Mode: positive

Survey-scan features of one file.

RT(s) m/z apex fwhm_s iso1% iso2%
736 137.965 1.1e1 4 - -
736 101.009 9.1e0 7 - -
736 305.264 8.1e0 3 - -
736 597.286 7.7e0 4 - -
736 117.961 1.6e1 10 - -
736 100.016 1.5e1 5 - -
736 101.509 1.3e1 5 - -
736 125.961 8.1e0 10 - -
737 141.963 6.2e1 3 - -
737 100.957 1.2e1 8 - -
737 112.963 8.7e0 5 - -
737 579.300 2.4e1 3 - -
737 145.947 1.8e1 7 - -
737 130.970 1.6e1 4 - -
738 357.262 9.7e0 3 - -
739 110.020 3.2e1 6 - -
739 140.993 2.4e1 4 - -
739 336.299 1.2e1 5 - -
739 401.286 1.1e1 3 - -
739 114.016 1.0e1 6 - -
740 349.287 9.1e0 3 - -
740 138.976 9.1e0 7 - -
741 113.015 2.4e1 13 - -
741 142.992 1.1e1 6 - -
741 143.956 3.0e1 5 - -
742 182.967 2.9e1 9 - -
744 158.962 4.6e1 23 - -
744 112.517 2.8e1 14 - -
744 335.270 1.7e1 3 - -
744 158.000 9.1e0 6 - -
744 100.012 1.9e1 5 - -
744 114.017 1.0e1 5 - -
745 140.998 2.2e1 7 - -
746 143.960 3.7e1 6 - -
746 313.899 1.2e1 5 - -
746 153.959 9.1e0 2 - -
747 335.266 1.9e1 2 - -
747 101.964 8.1e0 4 - -
748 112.517 2.7e1 11 - -
748 101.066 1.1e1 4 - -
748 101.510 1.0e1 3 - -
749 139.989 6.3e1 25 - -
749 282.910 8.1e0 4 - -
750 125.968 8.1e0 4 - -
750 112.962 1.2e1 7 - -
751 149.024 2.0e1 3 - -
751 165.984 1.8e1 3 17 -
752 186.958 3.3e1 5 - -
752 142.987 1.1e1 4 - -
752 480.305 2.4e1 3 - -
753 380.338 9.1e0 2 - -
753 143.961 4.7e1 7 - -
753 140.994 3.8e1 10 - -
753 335.263 1.5e1 4 - -
754 100.014 1.2e1 6 - -
754 163.991 1.0e1 3 - -
754 142.992 1.5e1 4 - -
754 144.981 1.2e1 5 - -
754 517.377 9.1e0 3 - -
755 117.962 1.3e1 3 - -
755 154.969 1.1e1 4 - -
756 149.020 2.6e1 8 - -
756 165.988 1.4e1 10 - -
756 524.336 1.0e1 3 - -
757 128.954 1.3e1 5 - -
758 113.016 2.9e1 13 - -
759 100.008 1.4e1 3 - -
759 158.003 1.5e1 4 - -
760 113.013 3.0e1 5 - -
761 512.408 1.5e1 7 - -
761 125.966 1.1e1 8 - -
761 313.911 1.0e1 8 - -
762 101.507 1.1e1 11 - -
762 184.985 4.5e1 24 - -
762 429.316 2.2e1 10 - -
762 101.012 9.1e0 6 - -
763 115.964 3.5e1 33 - -
763 112.516 2.4e1 5 - -
764 141.957 4.6e1 8 - -
765 111.977 1.2e1 4 - -
765 140.996 2.3e1 10 - -
765 102.093 1.0e1 8 - -
766 154.982 2.6e1 4 - -
766 241.879 2.2e1 5 - -
766 101.074 1.7e1 9 - -
767 112.516 2.5e1 2 - -
767 284.907 1.1e1 4 - -
767 137.962 1.1e1 3 - -
768 408.361 1.9e1 8 - -
769 163.989 9.1e0 5 - -
769 165.989 1.7e1 7 - -
769 468.404 1.2e1 3 - -
769 114.961 8.1e0 4 - -
770 186.972 3.6e1 10 - -
770 407.333 1.1e1 12 - -
770 101.011 7.9e0 4 - -
770 137.964 1.5e1 4 - -
770 100.014 1.2e1 5 - -
771 243.885 3.2e1 7 - -
771 157.997 1.0e1 5 - -
771 125.965 8.8e0 6 - -
772 140.993 3.1e1 16 - -
772 117.965 1.2e1 3 - -
772 111.520 5.9e1 94 - -
772 380.328 9.1e0 5 - -
773 245.880 1.2e1 3 - -
773 101.964 9.1e0 4 - -
773 158.961 4.1e1 23 - -
774 154.993 8.7e0 4 - -
774 512.408 7.1e0 3 - -
774 130.968 1.0e1 7 - -
775 141.984 2.8e1 4 - -
775 112.517 2.7e1 10 - -
775 182.185 8.1e0 5 - -
776 223.985 1.2e1 3 - -
776 158.002 8.5e0 5 - -
776 184.985 4.4e1 16 - -
776 141.960 4.4e1 4 - -
777 145.953 2.3e1 4 - -
777 142.989 1.5e1 3 - -
777 137.964 1.8e1 6 - -
778 154.962 1.6e1 9 - -
778 130.971 1.3e1 7 - -
778 313.910 1.0e1 5 - -
779 284.913 1.1e1 8 - -
779 128.962 9.5e0 5 - -
780 243.887 3.0e1 6 - -
780 178.988 9.1e0 5 - -
780 102.093 8.1e0 4 - -
781 549.414 8.1e0 2 - -
781 115.966 3.6e1 37 - -
781 223.988 1.8e1 4 - -
782 182.962 3.3e1 10 - -
782 101.008 1.0e1 5 - -
782 468.401 1.0e1 3 - -
782 509.283 1.9e1 4 - -
782 659.364 1.4e1 4 - -
783 184.982 4.9e1 4 - -
783 711.473 1.9e1 7 58 -
783 549.405 1.8e1 4 - -
783 140.992 3.6e1 16 - -
783 531.395 2.8e1 4 - -
783 144.983 1.3e1 3 - -
783 335.256 1.1e1 6 - -
784 145.951 2.6e1 6 - -
785 101.070 2.2e1 18 - -
786 178.990 1.3e1 2 - -
786 429.330 1.1e1 7 - -
786 110.017 2.9e1 13 - -
786 154.967 1.4e1 5 - -
787 385.288 1.4e1 3 - -
787 117.959 1.3e1 4 - -
787 112.518 2.8e1 15 - -
788 142.990 2.0e1 12 - -
788 223.994 1.8e1 5 - -
789 595.332 1.6e1 4 - -
790 184.986 5.9e1 13 - -
790 570.458 8.6e0 6 - -
791 182.970 3.0e1 5 - -
791 245.886 1.2e1 4 - -
791 195.995 8.1e0 5 - -
791 143.959 5.7e1 44 - -
791 114.014 1.0e1 7 - -
792 417.251 1.3e1 3 - -
792 364.329 9.3e0 4 - -
793 112.515 2.7e1 6 - -
793 241.883 2.1e1 8 - -
794 115.964 3.4e1 9 - -
794 101.506 1.3e1 4 - -
795 258.896 1.2e1 3 - -
795 125.969 1.2e1 3 - -
795 182.959 3.3e1 8 - -
795 137.966 1.3e1 4 - -
796 101.009 1.0e1 6 - -
796 186.979 3.3e1 7 - -
796 165.987 2.1e1 7 - -
796 570.446 8.1e0 5 - -
797 141.957 3.1e1 5 - -
797 140.957 1.2e1 7 - -
797 153.953 9.1e0 5 - -
798 182.962 2.8e1 4 - -
799 137.960 1.4e1 3 - -
800 141.955 3.4e1 3 - -
800 149.951 7.1e0 4 - -
800 417.237 2.4e1 4 - -
800 145.957 2.0e1 10 - -
801 526.417 1.3e1 9 - -
801 100.962 9.9e0 3 - -
803 161.975 1.0e1 3 - -
803 337.272 5.3e1 9 - -
803 101.007 1.2e1 8 - -
803 154.993 8.3e0 5 - -
804 142.987 1.4e1 4 - -
804 117.960 1.2e1 5 - -
805 156.989 1.4e1 4 - -
805 435.251 1.0e1 4 - -
806 243.883 3.9e1 6 - -
806 447.255 2.4e1 4 - -
806 312.259 2.3e1 4 - -
807 144.985 1.3e1 5 - -
807 115.965 3.8e1 32 - -
807 244.887 1.1e1 5 - -
807 158.002 9.5e0 6 - -
808 100.012 2.3e1 25 - -
808 483.275 1.8e1 4 - -
808 417.245 1.3e1 7 - -
809 417.236 1.6e1 5 - -
809 443.334 1.3e1 4 - -
810 178.984 8.1e0 4 - -
810 102.089 1.1e1 2 - -
810 114.013 1.1e1 6 - -
811 186.980 2.7e1 3 - -
811 100.959 1.1e1 9 - -
811 112.517 3.2e1 7 - -
811 145.954 2.7e1 7 - -
811 438.377 1.1e1 5 - -
812 290.610 1.3e1 5 - -
813 465.260 4.6e1 10 - -
813 137.965 1.3e1 14 - -
813 286.904 8.1e0 5 - -
814 243.883 3.8e1 10 - -
815 153.965 1.1e1 5 - -
815 447.246 3.9e1 9 - -
815 145.951 2.2e1 6 - -
815 101.073 1.9e1 8 - -
815 541.190 1.5e1 6 - -
816 112.516 3.3e1 12 - -
816 312.264 3.2e1 7 - -
816 223.986 2.1e1 4 - -
817 399.308 9.9e0 4 - -
817 304.982 7.1e0 7 - -
817 140.994 3.8e1 26 - -
817 141.958 3.1e1 3 - -
817 101.009 1.1e1 7 - -
818 466.403 1.2e1 3 - -
818 448.248 9.1e0 3 - -
819 270.101 1.8e1 4 - -
819 153.957 9.7e0 8 - -
819 452.414 8.1e0 4 - -
820 141.963 4.1e1 5 - -
821 186.973 3.4e1 9 - -
821 140.957 1.6e1 13 - -
821 125.967 1.1e1 9 - -
822 145.958 2.2e1 5 - -
822 138.972 1.6e1 6 - -
822 215.891 8.5e0 4 - -
822 337.272 2.8e1 4 - -
823 312.260 3.7e1 4 - -
823 271.090 1.3e1 4 - -
823 438.379 1.0e1 3 - -
823 112.964 7.7e0 5 - -
823 256.910 1.4e1 5 - -
824 102.096 9.1e0 7 - -
825 144.975 1.2e1 3 - -
825 114.012 1.2e1 5 - -
825 746.530 9.1e0 5 - -
826 505.250 3.7e1 10 - -
826 182.962 2.9e1 7 - -
826 302.970 2.7e1 4 - -
826 156.988 8.1e0 5 - -
827 113.966 2.4e1 10 - -
827 304.974 1.2e1 4 - -
827 137.965 1.2e1 6 - -
827 111.521 5.5e1 10 - -
827 141.982 4.5e1 12 - -
827 101.008 1.2e1 7 - -
827 528.394 1.0e1 4 - -
828 312.266 5.2e1 3 - -
828 537.190 1.7e1 6 - -
828 101.012 1.2e1 9 - -
828 539.186 5.7e1 13 30 -
828 101.072 2.7e1 8 - -
828 158.963 2.2e1 9 - -
828 965.505 1.1e1 5 - -
829 447.244 6.2e1 5 - -
829 505.255 3.8e1 2 - -
829 186.979 2.8e1 7 - -
829 524.371 2.6e1 4 - -
829 537.190 1.7e1 6 - -
829 641.094 9.1e0 4 - -
830 483.270 4.3e1 11 - -
830 746.553 2.6e1 5 - -
830 183.965 8.1e0 6 - -
831 156.992 1.1e1 3 - -
831 101.966 1.0e1 7 - -
831 448.262 1.7e1 5 - -
831 790.564 1.6e1 4 - -
832 271.091 1.0e1 3 - -
832 141.959 2.5e1 10 - -
832 101.069 2.2e1 4 - -
833 113.962 1.7e1 5 - -
833 117.963 1.5e1 4 - -
833 422.382 1.3e1 5 - -
833 147.949 9.0e0 3 - -
835 125.966 1.1e1 6 - -
835 154.964 9.9e0 5 - -
835 158.959 1.9e1 5 - -
835 658.509 1.2e1 4 - -
836 417.243 1.2e1 5 - -
836 378.361 9.1e0 4 - -
837 284.910 2.6e1 11 - -
837 614.467 1.2e1 5 - -
838 185.988 1.2e1 5 - -
838 746.550 1.0e1 4 - -
838 564.553 9.0e0 4 - -
838 377.322 8.1e0 3 - -
839 142.988 2.0e1 3 - -
839 452.398 1.2e1 4 - -
839 182.959 2.8e1 7 - -
839 101.011 1.3e1 11 - -
840 142.990 2.1e1 6 - -
840 878.653 1.2e1 5 - -
840 182.195 9.1e0 10 - -
840 599.389 1.7e1 3 - -
840 153.962 9.1e0 3 - -
840 114.013 9.1e0 6 - -
840 102.127 9.1e0 4 - -
841 834.608 1.5e1 6 - -
841 117.959 2.1e1 10 - -
842 592.578 1.2e1 4 - -
842 818.609 1.0e1 5 - -
844 145.954 3.1e1 13 - -
844 839.551 9.1e0 5 - -
844 377.327 8.1e0 5 - -
844 648.642 8.1e0 3 - -
844 165.990 1.8e1 5 - -
844 510.432 1.1e1 4 - -
844 478.440 1.1e1 6 - -
844 566.552 1.0e1 4 - -
844 149.024 8.5e0 5 - -
845 508.468 9.1e0 3 - -
845 115.965 3.4e1 28 - -
845 355.284 2.5e1 3 - -
845 614.475 1.5e1 4 - -
845 540.541 1.0e1 4 - -
846 110.020 2.5e1 8 - -
846 380.333 1.5e1 3 - -
846 140.996 5.3e1 21 - -
847 101.008 1.5e1 9 - -
847 526.526 1.0e1 5 - -
847 114.016 1.3e1 7 - -
847 156.994 8.2e0 5 - -
848 223.988 2.8e1 8 - -
848 592.574 1.6e1 4 - -
848 746.571 1.3e1 4 - -
848 100.959 1.1e1 10 - -
848 554.558 8.0e0 3 - -
848 141.980 4.4e1 6 - -
849 518.444 8.1e0 3 - -
849 165.987 2.0e1 4 - -
849 113.967 1.9e1 6 - -
850 245.883 2.6e1 4 - -
850 144.982 1.6e1 6 - -
850 562.541 1.0e1 10 - -
850 140.991 4.2e1 8 - -
850 241.888 1.9e1 13 - -
850 590.559 1.2e1 3 - -
851 101.508 1.2e1 3 - -
851 182.194 1.3e1 6 - -
851 478.436 1.3e1 4 - -
851 751.535 9.1e0 5 - -
852 158.957 2.9e1 3 - -
852 658.512 1.5e1 5 - -
852 599.405 1.0e1 7 - -
852 399.302 9.9e0 4 - -
852 117.958 1.2e1 3 - -
852 258.895 7.5e0 4 - -
853 482.403 1.3e1 4 - -
853 869.299 9.1e0 4 - -
853 663.450 8.1e0 5 - -
853 110.018 2.2e1 36 - -
853 814.393 1.3e1 3 - -
853 609.606 8.1e0 3 - -
854 384.187 5.3e1 4 - -
854 497.306 4.9e1 4 - -
854 734.441 2.8e1 4 - -
854 335.260 2.5e1 4 - -
854 271.082 2.4e1 4 - -
854 546.503 1.2e1 5 - -
854 728.493 4.1e1 6 - -
854 735.430 1.1e1 5 - -
855 813.374 2.3e1 5 - -
855 452.425 1.6e1 3 - -
855 815.378 1.3e1 4 - -
855 102.127 8.4e0 3 - -
855 663.466 8.1e0 6 - -
855 114.010 8.1e0 5 - -
855 562.524 8.1e0 3 - -
855 101.965 8.1e0 3 - -
855 564.528 8.1e0 5 - -
856 385.689 1.4e1 3 - -
856 649.409 9.1e0 3 - -
856 466.422 1.7e1 6 - -
856 138.973 1.2e1 3 - -
857 143.959 6.2e1 6 - -
857 113.965 1.2e1 7 - -
857 487.356 1.2e1 6 - -
857 729.492 1.1e1 4 - -
857 478.427 1.0e1 3 - -
857 385.193 2.6e1 7 - -
